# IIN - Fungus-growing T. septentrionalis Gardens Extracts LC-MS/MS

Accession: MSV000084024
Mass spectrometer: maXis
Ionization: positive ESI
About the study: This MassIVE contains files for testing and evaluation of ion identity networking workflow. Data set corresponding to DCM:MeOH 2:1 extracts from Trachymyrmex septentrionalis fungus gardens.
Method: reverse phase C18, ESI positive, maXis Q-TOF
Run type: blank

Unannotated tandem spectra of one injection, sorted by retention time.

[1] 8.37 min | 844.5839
<mass_to_charge>246.088 247.090 275.116 575.495 184.081 601.515 267.002 283.004 246.127 137.106 272.109 844.589 166.126 322.018 124.085 246.059 745.189 348.216 781.408 199.151 737.594 546.380 285.061 328.165 170.156 239.237 156.068 353.221</mass_to_charge>
<height>100 17 13 6 5 5 4 4 3 3 3 3 3 3 3 3 3 3 2 2 2 2 2 2 2 2 2 2</height>

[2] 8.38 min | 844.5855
<mass_to_charge>246.089 247.094 275.116 601.517 283.018 124.101 450.100 199.115 786.525 385.218 333.206 426.263 178.060 265.984 377.102 248.086 166.123 276.115 184.074 186.083 185.072 377.289 124.081 469.145 261.219 418.326 576.497 246.156</mass_to_charge>
<height>100 13 11 6 4 3 3 3 3 3 3 3 3 3 3 3 3 3 3 3 2 2 2 2 2 2 2 2</height>

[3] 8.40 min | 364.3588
<mass_to_charge>364.357 95.087 153.127 149.137 282.281 284.291 97.102 177.162 198.188 265.264 111.080 185.177 296.117 247.241 276.891 170.125 97.070 155.145 167.145 121.101 128.093 294.275 142.122 170.152 252.237 222.209 325.229 150.135</mass_to_charge>
<height>100 16 16 14 13 13 12 12 12 11 10 9 9 9 9 8 8 8 8 8 7 7 7 7 6 5 5 5</height>

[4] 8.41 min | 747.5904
<mass_to_charge>184.074 747.599 604.536 185.079 603.525 705.502 484.363 498.377 575.499 602.516 485.367 563.504 135.116 605.538 744.549 109.103 579.356 236.150 338.270 340.296 265.255 576.496 601.529 263.234 266.255</mass_to_charge>
<height>100 17 12 11 10 8 7 7 5 5 4 4 4 3 3 3 3 3 3 3 2 2 2 2 2</height>

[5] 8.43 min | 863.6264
<mass_to_charge>289.132 283.019 290.135 576.506 577.519 859.513 381.248 193.149 575.514 120.961 619.523 603.531 863.627 109.075 284.191 285.023 211.925 488.166 319.259 134.097 828.432 284.974 587.529 123.116 804.554 292.060 621.479 292.175</mass_to_charge>
<height>100 12 10 7 6 6 5 5 4 4 4 4 4 4 4 4 4 4 4 4 4 3 3 3 3 3 3 3</height>

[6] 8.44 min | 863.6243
<mass_to_charge>289.132 863.634 283.025 575.508 621.495 267.010 296.192 183.144 805.560 290.134 624.493 291.148 667.426 284.033 746.482 599.519 577.502 601.509 737.390 810.410 482.262 603.561 432.285 747.497 313.278 860.506 251.184 372.291</mass_to_charge>
<height>100 11 10 9 7 7 6 6 6 6 5 5 5 5 5 5 4 4 4 4 4 4 4 4 4 4 4 4</height>

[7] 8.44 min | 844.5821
<mass_to_charge>246.090 275.119 575.502 247.091 177.136 841.635 844.585 601.511 133.102 338.337 354.838 752.545 248.086 265.975 248.846 645.372 245.072 489.347 184.077 271.072 503.285 388.157 476.358 489.190 144.120 511.409 185.170 576.549</mass_to_charge>
<height>100 30 11 7 5 5 5 5 5 5 5 4 4 4 4 4 4 4 4 4 4 3 3 3 3 3 3 3</height>

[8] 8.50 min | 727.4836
<mass_to_charge>727.485 575.513 724.643 724.607 589.515 643.494 576.523 364.358 236.147 643.521 237.156 301.278 287.236 199.170 332.144 725.663 165.008 723.614 133.101 239.242 536.529 367.308 247.241 335.206 97.106 644.473 577.538 225.123</mass_to_charge>
<height>100 24 9 8 7 7 7 7 6 5 5 4 4 4 4 4 4 4 4 4 4 3 3 3 3 3 3 3</height>

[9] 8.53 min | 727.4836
<mass_to_charge>727.478 575.505 724.612 163.154 184.075 575.424 589.547 474.382 725.601 643.491 585.471 144.101 725.411 475.385 185.131 175.148 500.396 642.342 167.090 530.462 158.083 415.277 298.243 365.360 443.324 207.091 425.347 486.381</mass_to_charge>
<height>100 31 14 9 9 8 7 6 6 5 5 5 5 4 4 4 4 4 4 4 3 3 3 3 3 3 3 3</height>

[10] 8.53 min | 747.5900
<mass_to_charge>184.076 603.542 236.149 747.588 579.356 705.505 484.369 604.535 499.380 185.075 602.518 498.382 486.371 563.509 605.546 706.489 601.521 575.498 485.383 692.596 105.074 606.566 488.398 453.227 119.090 144.100 205.179 339.288</mass_to_charge>
<height>100 26 23 21 14 13 13 13 12 11 10 10 8 8 7 7 6 5 5 5 5 5 5 4 4 4 4 4</height>

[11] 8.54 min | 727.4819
<mass_to_charge>727.483 575.503 725.614 642.377 191.183 474.378 182.934 724.590 643.477 236.157 123.116 162.114 294.270 383.089 576.501 589.518 580.368 239.233 517.271 444.379 460.358 325.274 566.517 678.664 564.494 643.517 563.507 575.636</mass_to_charge>
<height>100 18 7 3 3 3 3 3 2 2 2 2 2 2 2 2 2 2 2 2 2 2 2 2 2 2 2 2</height>

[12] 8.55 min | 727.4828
<mass_to_charge>727.482 575.507 184.074 589.533 725.619 563.501 643.485 263.233 253.240 710.418 724.605 576.459 698.592 130.088 576.403 683.452 724.786 327.281 458.275 461.375 430.299 109.097 313.274 299.201 163.112 195.010 481.376 557.359</mass_to_charge>
<height>100 13 7 6 5 5 5 4 4 4 4 3 3 3 3 3 3 3 3 3 3 3 3 3 2 2 2 2</height>

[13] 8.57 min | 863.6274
<mass_to_charge>289.131 863.624 292.064 290.140 283.015 576.511 575.515 355.199 284.018 603.522 599.517 859.530 146.981 336.267 861.530 318.220 274.052 578.513 208.177 205.066 417.003 209.162 626.411 100.076 161.110 211.930 289.051 301.029</mass_to_charge>
<height>100 11 11 9 6 6 5 5 5 5 5 5 5 4 4 4 4 4 4 4 3 3 3 3 3 3 3 3</height>

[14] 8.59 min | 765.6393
<mass_to_charge>762.615 761.615 499.381 763.626 498.381 500.389 577.516 236.152 184.073 765.644 502.416 501.394 578.523 705.501 481.375 480.373 706.510 579.357 576.510 482.371 727.489 453.223 503.411 144.102 237.154 162.115 314.280 265.252</mass_to_charge>
<height>100 72 66 54 50 50 37 35 24 21 18 18 17 15 14 14 13 12 12 11 10 10 9 9 9 6 6 5</height>

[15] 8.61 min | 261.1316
<mass_to_charge>261.131 146.063 136.079 164.118 241.153 217.173 162.092 149.047</mass_to_charge>
<height>100 12 11 8 7 7 6 6</height>

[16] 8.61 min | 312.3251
<mass_to_charge>312.326 116.108 168.146 142.117 310.316 256.177 228.240 256.261 170.144 270.292 212.201</mass_to_charge>
<height>100 17 6 6 5 5 4 4 4 4 3</height>

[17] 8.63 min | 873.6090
<mass_to_charge>275.116 873.602 276.121 575.508 599.503 193.035 381.249 268.001 382.214 325.261 165.115 623.434 274.994 389.221 166.095 277.119</mass_to_charge>
<height>100 15 15 4 3 3 3 3 3 2 2 2 2 2 2 2</height>

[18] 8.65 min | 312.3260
<mass_to_charge>312.327 310.316 142.121 229.238 177.138 270.284 128.111 271.100 310.209</mass_to_charge>
<height>100 16 8 7 6 6 5 4 3</height>

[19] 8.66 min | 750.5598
<mass_to_charge>705.499 579.358 706.506 748.604 707.509 563.503 453.220 747.593 236.149 327.077 606.549 352.305 488.401 746.587 485.362 575.519 564.516 458.770 253.085 215.175 580.406 133.086 500.381 267.262 484.305 184.076 454.246 576.520</mass_to_charge>
<height>100 53 29 28 23 23 22 16 16 13 12 11 11 11 10 8 7 7 7 6 6 6 6 6 6 5 5 5</height>

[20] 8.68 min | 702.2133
<mass_to_charge>355.069 223.065 299.063 359.031 356.070 579.359 285.009 453.221 341.017 281.053 327.080 371.102 563.502 225.045 357.072 266.999 429.092 360.031 300.068 564.501 301.062 224.068 373.095 282.051 372.105 207.032 286.015 287.014</mass_to_charge>
<height>100 61 57 54 48 43 39 33 30 28 26 25 25 23 21 19 18 17 15 12 12 11 11 10 10 10 10 9</height>

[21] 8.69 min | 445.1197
<mass_to_charge>167.055 225.048 341.014 147.065 359.030 360.031 208.034 342.015 149.051 281.053 299.064 148.076 324.995 227.052 207.033 443.331 219.103 343.146 151.044 443.303 127.072 226.048 223.062 361.027 267.992 325.061 192.187 359.115</mass_to_charge>
<height>100 50 47 46 36 30 30 29 29 25 23 22 22 20 20 20 17 17 15 15 14 14 13 13 12 12 12 10</height>

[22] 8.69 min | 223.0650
<mass_to_charge>190.999 209.011 207.034 208.031 133.015 207.076 178.968 132.961 191.986 137.965 209.996 172.128 138.102 208.772 114.948 210.020 115.953 155.970 167.993 211.010 189.014 212.984</mass_to_charge>
<height>100 81 50 50 35 25 24 21 21 21 20 18 16 16 15 15 14 12 12 12 12 12</height>

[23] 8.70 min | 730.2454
<mass_to_charge>472.363 727.482 184.074 236.150 728.488 498.379 575.500 589.521 454.355 474.369 576.516 480.375 496.369 237.221 643.484 97.099 109.102 591.530 281.060 144.133 590.560 149.130 207.176 470.340 113.059 356.076 135.055 194.136</mass_to_charge>
<height>100 83 77 68 66 53 34 28 22 19 17 13 10 9 9 8 8 7 7 6 6 6 6 6 6 6 5 5</height>

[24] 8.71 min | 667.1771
<mass_to_charge>359.030 341.019 225.044 221.085 342.027 360.026 281.048 355.069 167.058 287.001 299.066 622.024 239.099 324.994 361.019 285.015 286.016 138.143 240.100 169.140 226.038 400.986 189.167 267.002 357.059 342.994 314.279 418.991</mass_to_charge>
<height>100 68 40 34 30 28 27 25 24 22 21 19 18 17 17 16 12 11 11 10 10 10 10 9 9 9 9 9</height>

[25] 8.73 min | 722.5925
<mass_to_charge>722.590 236.150 453.217 460.366 705.516 327.074 578.517 579.350 719.522 577.517 719.483 720.575 498.381 579.539 119.050 594.391 603.543 480.378 222.135 392.424 130.088 339.167 148.118 309.296 421.369 265.252 163.101 277.254</mass_to_charge>
<height>100 56 34 30 25 24 24 24 23 21 20 20 17 17 16 16 14 14 14 14 13 13 12 12 12 11 11 11</height>

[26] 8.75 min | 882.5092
<mass_to_charge>305.979 284.002 286.989 306.982 880.498 576.504 173.079 879.748 575.505 283.022 153.126 304.990 123.002 444.277 157.102 431.278 577.543 289.131 164.016 604.296 176.003 493.160 267.041 680.310 265.984 393.209 309.108 265.252</mass_to_charge>
<height>100 31 29 18 18 15 14 13 12 12 11 11 11 11 10 10 10 10 10 10 9 9 9 9 9 9 9 9</height>

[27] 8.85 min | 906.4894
<mass_to_charge>305.983 906.479 306.977 307.989 303.989 268.005 304.989 303.146 904.487 904.698 289.991 163.109 104.110 211.149 312.020 575.502 97.092 303.267 271.108 288.987 304.147 519.157 888.345 331.066 439.209 307.135 623.495 183.981</mass_to_charge>
<height>100 22 13 10 8 6 4 4 4 4 4 4 3 3 3 3 3 3 3 3 3 3 3 3 3 3 3 3</height>

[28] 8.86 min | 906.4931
<mass_to_charge>305.982 906.494 306.978 307.983 104.105 303.990 577.520 603.534 246.908 626.261 270.149 904.495 602.532 376.017 188.067 552.170 599.508 566.190 520.238 902.621 331.182 629.258 576.504 268.010 834.688 204.122 762.472 275.180</mass_to_charge>
<height>100 31 18 6 6 6 5 4 4 3 3 3 3 3 3 3 3 3 3 3 3 3 3 2 2 2 2 2</height>

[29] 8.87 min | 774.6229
<mass_to_charge>774.625 184.075 772.609 575.507 589.517 185.081 772.494 116.074 576.519 599.481 599.531 95.085 239.238 494.393 200.129 454.321 261.219 186.079 435.300 408.333 772.552 758.646 772.700 609.488 771.000 137.134 533.370 245.093</mass_to_charge>
<height>100 52 7 5 4 3 3 3 3 3 2 2 2 2 2 2 2 2 2 2 2 2 2 2 2 2 2 2</height>

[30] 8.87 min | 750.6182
<mass_to_charge>750.623 748.602 705.496 706.501 579.352 488.395 453.211 237.149 747.614 486.378 563.508 746.601 580.385 747.555 747.488 184.070 124.089 235.102 651.435 454.227 451.805 579.107 163.149 606.591 564.503 470.403 299.253 107.088</mass_to_charge>
<height>100 76 28 28 13 11 11 10 9 9 9 9 8 5 5 5 5 5 4 4 4 4 4 4 4 4 4 4</height>

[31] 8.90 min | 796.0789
<mass_to_charge>184.074 784.580 623.504 748.501 785.600 146.984 185.078 747.482 793.544 721.468 184.027 793.498 500.416 353.232 201.135 185.050 465.238 204.156 705.479 782.557 221.074 598.477 284.186 625.478 792.683 189.165 198.087 299.193</mass_to_charge>
<height>100 30 10 8 7 5 5 5 4 4 3 3 3 3 3 3 3 3 3 3 3 3 3 3 3 3 3 3</height>

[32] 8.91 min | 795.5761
<mass_to_charge>184.074 784.582 623.502 748.482 747.480 624.520 780.553 575.508 785.594 233.182 217.108 793.662 124.085 175.130 117.091 161.123 218.059 597.491 603.553 291.211 185.077 721.493 718.508 736.587 737.465 793.474 173.100 415.226</mass_to_charge>
<height>100 28 17 16 14 12 11 9 8 7 7 7 6 6 5 5 5 5 5 5 5 5 4 4 4 4 4 4</height>

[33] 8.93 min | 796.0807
<mass_to_charge>184.074 784.585 785.596 747.485 623.501 748.492 146.981 185.080 793.670 736.600 624.507 149.135 786.607 184.007 602.532 207.996 233.175 200.145 793.561 745.471 667.901 575.507 692.589 561.464 792.688 234.175 184.035 794.580</mass_to_charge>
<height>100 13 11 11 10 9 8 7 6 6 5 5 5 5 4 4 4 4 4 4 4 4 4 4 4 4 4 4</height>

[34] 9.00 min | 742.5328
<mass_to_charge>738.613 739.621 476.387 475.385 236.153 601.520 740.623 500.389 237.154 474.383 477.391 184.074 602.525 238.153 603.535 247.247 482.376 499.386 737.624 456.367 498.377 109.103 501.405 458.364 144.104 457.371 599.520 577.529</mass_to_charge>
<height>100 61 27 25 21 20 20 20 19 16 11 10 9 8 8 6 6 6 5 5 5 5 5 5 4 4 4 4</height>

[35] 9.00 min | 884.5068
<mass_to_charge>289.131 601.519 268.003 283.999 882.513 305.989 265.986 306.979 884.511 515.191 575.498 173.075 755.389 563.258 602.532 110.069 125.085 684.420 584.244 508.420 586.195 440.212 603.519 880.483 692.312 267.078 502.343 123.008</mass_to_charge>
<height>100 79 64 49 41 30 24 21 20 18 18 17 17 17 17 17 17 17 16 15 14 14 14 14 14 13 13 13</height>

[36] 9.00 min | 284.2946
<mass_to_charge>284.290 143.128 148.076 145.101 212.102 173.968 239.074 220.870 143.059</mass_to_charge>
<height>100 14 13 12 12 11 10 8 7</height>

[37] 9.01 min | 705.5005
<mass_to_charge>446.346 236.148 474.378 453.216 705.503 579.357 470.348 580.360 327.078 498.377 480.367 472.355 454.218 456.369 428.332 447.350 144.100 563.502 564.510 237.150 328.097 471.359 452.335 172.100 208.117 565.512 162.091 453.141</mass_to_charge>
<height>100 67 65 55 53 50 32 30 26 21 21 18 17 17 12 11 11 11 10 8 7 7 6 6 6 6 5 5</height>

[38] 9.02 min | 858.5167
<mass_to_charge>283.020 858.506 283.997 577.509 173.132 184.078 575.505 597.492 856.509 289.134 578.509 576.504 593.378 737.422 601.524 699.580 199.086 231.165 307.131 117.095 495.352 397.166 255.021 486.208 160.058 281.250 823.465 520.345</mass_to_charge>
<height>100 25 24 21 11 11 10 10 10 9 8 8 8 8 8 7 7 7 7 7 7 7 6 6 6 6 6 6</height>

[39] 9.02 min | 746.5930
<mass_to_charge>746.596 705.505 579.356 184.074 603.539 265.254 498.381 742.505 606.555 575.486 601.521 604.532 743.519 130.086 453.208 743.628 453.275 336.236 236.153 250.951 445.286 182.006 137.132 627.031 187.011 294.276 486.369 485.364</mass_to_charge>
<height>100 23 20 17 14 13 12 12 11 11 11 10 10 9 9 9 8 7 7 6 6 5 5 5 5 5 5 5</height>

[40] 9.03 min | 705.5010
<mass_to_charge>446.345 236.149 453.220 474.379 579.360 705.497 327.076 498.383 470.345 580.357 480.373 328.081 456.371 454.223 428.338 144.109 563.509 452.339 475.388 447.350 200.128 138.053 499.388 472.370 481.358 454.358 282.188 377.183</mass_to_charge>
<height>100 97 93 82 56 56 51 35 34 25 23 22 17 17 13 12 11 11 10 10 8 8 8 8 7 7 7 7</height>

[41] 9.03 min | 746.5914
<mass_to_charge>746.588 184.076 705.495 604.542 602.542 602.509 603.534 605.555 487.377 743.509 486.380 488.385 498.409 484.352 305.092 579.354 124.999 173.157 247.190 170.053 575.505 379.176 97.104 109.086 606.529 186.083 401.222 564.503</mass_to_charge>
<height>100 47 38 27 24 21 20 19 17 16 15 15 14 13 13 13 13 12 12 11 11 11 11 11 11 11 11 11</height>

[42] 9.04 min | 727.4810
<mass_to_charge>727.482 723.596 724.597 460.358 589.533 500.393 725.609 96.093 148.088 233.230 462.405 472.377 474.381 454.213 575.502 680.479 724.465 236.145 462.359 453.172 319.225 358.360 656.666 585.513 184.088 239.054 711.628 115.040</mass_to_charge>
<height>100 13 12 12 11 10 7 7 7 6 6 5 5 5 5 5 5 4 4 4 4 4 4 4 4 4 4 4</height>

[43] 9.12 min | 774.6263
<mass_to_charge>774.625 719.513 299.065 355.071 772.600 184.076 285.007 593.376 341.026 371.098 465.237 350.250 594.372 579.362 207.036 231.111 609.449 223.059 359.026 575.511 300.073 717.455 144.103 589.516 759.646 453.215 390.858 290.280</mass_to_charge>
<height>100 18 13 13 11 11 7 6 6 5 5 5 5 4 4 4 3 3 3 3 3 3 3 3 3 3 3 3</height>

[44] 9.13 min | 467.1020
<mass_to_charge>467.102 202.213 137.055 240.233 282.273 344.010 247.046 343.025 209.022 465.461</mass_to_charge>
<height>100 7 5 5 4 4 4 4 3 3</height>

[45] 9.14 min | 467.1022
<mass_to_charge>467.103 438.236 105.071 194.157 317.805 158.105 179.148 265.249 326.969 374.270 257.273 271.073 245.153 464.473 169.054 365.817 325.241 225.043 231.122 284.045 366.387 362.038 401.219 233.120 399.403 411.395</mass_to_charge>
<height>100 6 5 5 5 4 4 4 4 4 4 4 4 3 3 3 3 3 3 3 3 3 2 2 2 1</height>

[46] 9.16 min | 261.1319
<mass_to_charge>261.133 97.072 110.004 138.087 184.101 167.995 259.118 190.105 222.102 216.170 155.073 162.099</mass_to_charge>
<height>100 10 10 9 8 8 8 7 7 7 6 5</height>

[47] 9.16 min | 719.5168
<mass_to_charge>577.517 719.521 453.224 575.503 576.509 460.366 593.372 579.367 580.364 578.527 327.076 467.233 239.239 594.378 308.297 468.240 454.218 328.078 236.147 173.134 393.324 151.144 438.441 249.258 484.392 498.376 377.178 133.105</mass_to_charge>
<height>100 95 48 45 40 39 39 36 34 33 29 28 21 17 16 15 15 13 13 12 12 11 10 10 10 10 10 10</height>

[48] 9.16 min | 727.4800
<mass_to_charge>727.484 724.618 723.593 109.104 725.625 589.514 338.168 363.272 500.383 443.353 97.106 499.392 575.538 724.471 133.091 725.786 643.509 317.132 243.221 180.132 673.686 465.342 239.242 454.357 319.225 144.101 704.477 263.240</mass_to_charge>
<height>100 17 15 12 11 10 8 7 7 7 7 6 6 6 6 6 6 5 5 5 5 5 5 5 5 5 5 5</height>

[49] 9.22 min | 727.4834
<mass_to_charge>727.491 724.622 725.603 251.181 163.149 723.610 236.155 361.327 461.384 364.356 589.524 462.373 473.058 296.190 504.368 510.467 237.151 410.382 645.518 457.373 212.124 499.396 461.346 137.116 634.389 587.521 695.514 173.113</mass_to_charge>
<height>100 27 12 10 9 8 8 8 7 7 7 7 7 6 6 6 6 6 5 5 5 5 5 5 5 4 4 4</height>

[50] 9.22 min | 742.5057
<mass_to_charge>738.620 739.624 742.502 475.380 476.387 740.627 474.375 236.150 237.152 603.538 500.386 499.378 482.381 477.376 498.384 195.001 457.401 109.102 601.518 341.024 364.350 414.380 604.560 575.488 739.511 359.047 737.618 605.549</mass_to_charge>
<height>100 66 39 33 31 21 16 15 14 12 10 8 8 7 7 5 5 5 4 4 4 4 4 4 4 4 4 4</height>

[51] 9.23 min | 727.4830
<mass_to_charge>727.492 724.611 236.153 725.620 460.368 115.050 117.091 422.942 325.322 500.352 263.231 351.172 185.038 355.181 268.153 591.429 239.240 474.363 413.238 197.113 222.142 208.115 723.628 725.523 430.393 557.255 642.373 419.012</mass_to_charge>
<height>100 34 24 13 10 10 9 9 8 7 7 7 7 7 7 6 6 6 6 6 6 6 6 6 5 5 5 5</height>
